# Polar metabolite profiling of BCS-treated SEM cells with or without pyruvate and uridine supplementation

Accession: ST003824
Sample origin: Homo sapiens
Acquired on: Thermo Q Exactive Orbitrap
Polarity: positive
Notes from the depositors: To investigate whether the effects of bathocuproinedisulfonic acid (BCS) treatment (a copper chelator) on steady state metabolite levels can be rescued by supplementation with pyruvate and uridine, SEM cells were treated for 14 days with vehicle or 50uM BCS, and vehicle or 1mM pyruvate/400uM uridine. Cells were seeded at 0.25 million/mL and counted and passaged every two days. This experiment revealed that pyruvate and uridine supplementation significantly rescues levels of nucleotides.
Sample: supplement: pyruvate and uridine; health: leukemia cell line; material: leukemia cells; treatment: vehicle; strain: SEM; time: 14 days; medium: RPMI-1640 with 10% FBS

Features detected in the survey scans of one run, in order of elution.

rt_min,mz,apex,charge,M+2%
18.56,534.759,9.3e4,-,-
18.56,240.885,7.7e4,-,-
18.56,196.937,5.6e4,-,-
18.56,556.763,4.8e4,-,-
18.56,578.747,4.5e4,-,-
18.56,700.681,4.4e4,-,-
18.56,284.875,4.4e4,-,-
18.56,684.195,4.0e4,-,-
18.58,388.801,3.3e5,-,-
18.58,428.793,2.3e5,-,-
18.58,510.740,1.6e5,-,-
18.58,328.864,9.7e4,-,-
18.58,472.784,8.6e4,-,-
18.58,512.802,8.5e4,-,-
18.58,616.700,7.2e4,-,-
18.58,160.895,6.9e4,-,-
18.58,550.734,6.5e4,-,-
18.58,430.791,4.9e4,-,-
18.58,496.765,4.2e4,-,-
18.61,202.891,1.7e5,-,-
18.61,366.819,1.7e5,-,-
18.61,250.050,1.6e5,-,-
18.61,444.768,1.5e5,-,-
18.61,324.828,1.3e5,-,-
18.61,450.802,1.0e5,-,-
18.61,390.799,8.2e4,-,-
18.61,244.883,7.7e4,-,-
18.61,488.758,7.4e4,-,-
18.61,632.674,6.2e4,-,-
18.61,156.945,6.2e4,-,-
18.61,406.773,6.1e4,-,-
18.61,164.897,5.9e4,-,-
18.61,428.818,5.7e4,-,-
18.61,151.111,5.6e4,-,-
18.61,136.105,4.8e4,-,-
18.61,574.801,4.8e4,-,-
18.61,594.722,4.7e4,-,-
18.61,572.738,4.7e4,-,-
18.61,550.758,4.5e4,-,-
18.61,534.785,4.2e4,-,-
18.61,650.711,3.9e4,-,-
18.63,404.775,2.3e5,-,-
18.63,526.714,1.2e5,-,-
18.63,466.776,8.5e4,-,-
18.63,344.838,8.5e4,-,-
18.63,528.777,6.2e4,-,-
18.63,237.169,5.5e4,-,-
18.63,612.754,5.0e4,-,-
18.63,628.729,4.4e4,-,-
18.63,528.712,3.9e4,-,-
18.66,382.794,1.7e5,-,-
18.66,173.080,1.1e5,-,-
18.66,340.802,1.0e5,-,-
18.66,460.742,9.3e4,-,-
18.66,504.733,5.6e4,-,-
18.66,384.791,5.2e4,-,-
18.66,590.775,4.7e4,-,-
18.66,462.740,4.5e4,-,-
18.66,185.117,4.2e4,-,-
18.66,150.127,4.1e4,-,-
18.68,338.804,3.6e5,-,-
18.68,260.857,1.7e5,-,-
18.68,218.865,1.7e5,-,-
18.68,420.749,1.6e5,-,-
18.68,542.689,9.5e4,-,-
18.68,309.226,7.3e4,-,-
18.68,544.752,6.9e4,-,-
18.68,444.793,6.6e4,-,-
18.68,168.123,5.9e4,-,-
18.68,422.747,5.9e4,-,-
18.68,606.750,5.5e4,-,-
18.68,176.883,5.0e4,-,-
18.68,566.730,4.5e4,-,-
18.68,666.686,4.3e4,-,-
18.68,604.688,4.1e4,-,-
18.68,210.196,4.0e4,-,-
18.71,96.927,5.0e5,-,-
18.71,398.767,1.6e5,-,-
18.71,180.871,1.2e5,-,-
18.71,138.919,9.6e4,-,-
18.71,234.839,8.7e4,-,-
18.71,482.750,8.5e4,-,-
18.71,520.707,6.7e4,-,-
18.71,498.724,6.4e4,-,-
18.71,660.677,6.3e4,-,-
18.71,400.765,5.5e4,-,-
18.71,582.705,4.7e4,-,-
18.71,782.612,4.4e4,-,-
18.71,262.855,4.3e4,-,-
18.71,438.721,4.3e4,-,-
18.71,766.637,4.2e4,-,-
18.71,560.657,3.9e4,-,-
18.74,111.091,3.2e5,-,-
18.74,232.841,2.6e5,-,-
18.74,354.778,2.6e5,-,-
18.74,276.830,2.2e5,-,-
18.74,234.133,1.2e5,-,-
18.74,184.180,1.1e5,-,-
18.74,399.248,1.1e5,-,-
18.74,356.776,1.1e5,-,-
18.74,360.812,9.8e4,-,-
18.74,460.768,8.5e4,-,-
18.74,476.716,7.3e4,-,-
18.74,176.867,7.2e4,-,-
18.74,176.869,6.3e4,-,-
18.74,278.828,6.1e4,-,-
18.74,682.656,5.5e4,-,-
18.74,429.237,5.4e4,-,-
18.74,287.220,4.8e4,-,-
18.74,254.864,4.8e4,-,-
18.74,372.750,4.5e4,-,-
18.74,338.830,3.9e4,-,-
18.76,436.723,1.2e5,-,-
18.76,558.659,6.9e4,-,-
18.76,644.703,4.9e4,-,-
18.79,314.786,4.0e5,-,-
18.79,316.783,1.5e5,-,-
18.79,376.785,1.3e5,-,-
18.79,370.751,1.1e5,-,-
18.79,414.741,8.9e4,-,-
18.79,560.722,8.0e4,-,-
18.79,622.720,6.6e4,-,-
18.79,172.919,6.6e4,-,-
18.79,157.133,6.1e4,-,-
18.79,476.741,6.1e4,-,-
18.79,536.681,5.7e4,-,-
18.79,598.679,5.6e4,-,-
18.79,416.739,5.2e4,-,-
18.79,452.697,5.2e4,-,-
18.79,378.783,5.1e4,-,-
18.79,576.696,4.4e4,-,-
18.79,492.690,4.0e4,-,-
18.79,574.634,4.0e4,-,-
18.81,158.165,8.4e4,-,-
18.84,306.857,5.9e5,-,-
18.84,372.827,2.7e5,-,-
18.84,388.802,2.0e5,-,-
18.84,268.863,1.6e5,-,-
18.84,251.185,1.5e5,-,-
18.84,428.794,1.2e5,-,-
18.84,350.846,1.1e5,-,-
18.84,154.044,1.1e5,-,-
18.86,218.110,7.0e4,-,-
18.89,620.658,4.2e4,-,-
19.02,211.096,4.8e4,-,-
19.05,120.055,6.4e4,-,-
19.10,372.827,8.5e4,-,-
19.10,412.820,5.0e4,-,-
19.18,239.148,1.2e5,-,-
19.20,172.133,1.2e5,-,-
19.20,312.899,4.4e4,-,-
19.23,250.891,2.2e5,-,-
19.23,290.883,1.6e5,-,-
19.23,356.854,7.2e4,-,-
19.28,149.059,1.4e5,-,-
19.31,390.875,4.6e4,-,-
19.44,234.917,2.4e5,-,-
19.44,274.910,1.6e5,-,-
19.44,163.132,1.5e5,-,-
19.44,140.971,6.5e4,-,-
19.44,340.880,5.6e4,-,-
19.46,180.044,5.0e4,-,-
19.46,130.086,4.6e4,-,-
19.52,226.180,1.3e5,-,-
19.52,214.090,6.0e4,-,-
19.52,190.049,4.8e4,-,-
19.52,219.982,4.6e4,-,-
19.52,79.021,4.1e4,-,-
19.54,119.039,7.4e4,-,-
19.54,422.862,4.2e4,-,-
19.62,168.946,1.3e5,-,-
19.62,226.936,4.5e4,-,-
19.62,380.872,4.2e4,-,-
19.72,197.016,1.2e5,-,-
19.72,152.128,7.2e4,-,-
19.72,202.921,6.2e4,-,-
19.72,250.987,5.4e4,-,-
19.72,159.149,4.6e4,-,-
19.72,170.117,4.4e4,-,-
19.75,191.127,5.9e4,-,-
19.75,221.016,4.7e4,-,-
19.75,86.060,4.6e4,-,-
19.75,125.107,3.9e4,-,-
19.78,139.018,7.6e4,-,-
19.78,218.948,6.6e4,-,-
19.78,462.145,6.3e4,-,-
19.78,97.991,6.2e4,-,-
19.78,362.896,5.9e4,-,-
19.78,177.054,5.3e4,-,-
19.80,164.067,1.3e5,-,-
19.83,123.040,1.6e5,-,-
19.83,234.076,5.8e4,-,-
19.88,244.190,9.3e4,-,-
19.88,186.944,6.9e4,-,-
19.88,297.959,6.7e4,-,-
19.88,274.943,4.5e4,-,-
19.88,155.990,4.0e4,-,-
19.91,296.924,1.3e5,-,-
19.91,161.050,1.2e5,-,-
19.91,375.935,5.1e4,-,-
19.91,190.107,4.5e4,-,-
19.91,183.101,4.0e4,-,-
19.93,146.980,6.7e4,-,-
19.93,233.967,5.9e4,-,-
19.93,241.154,5.0e4,-,-
19.93,378.872,5.0e4,-,-
19.93,153.091,5.0e4,-,-
19.96,239.138,2.0e5,-,-
19.96,188.175,5.2e4,-,-
28.08,1000.781,4.2e4,1,46
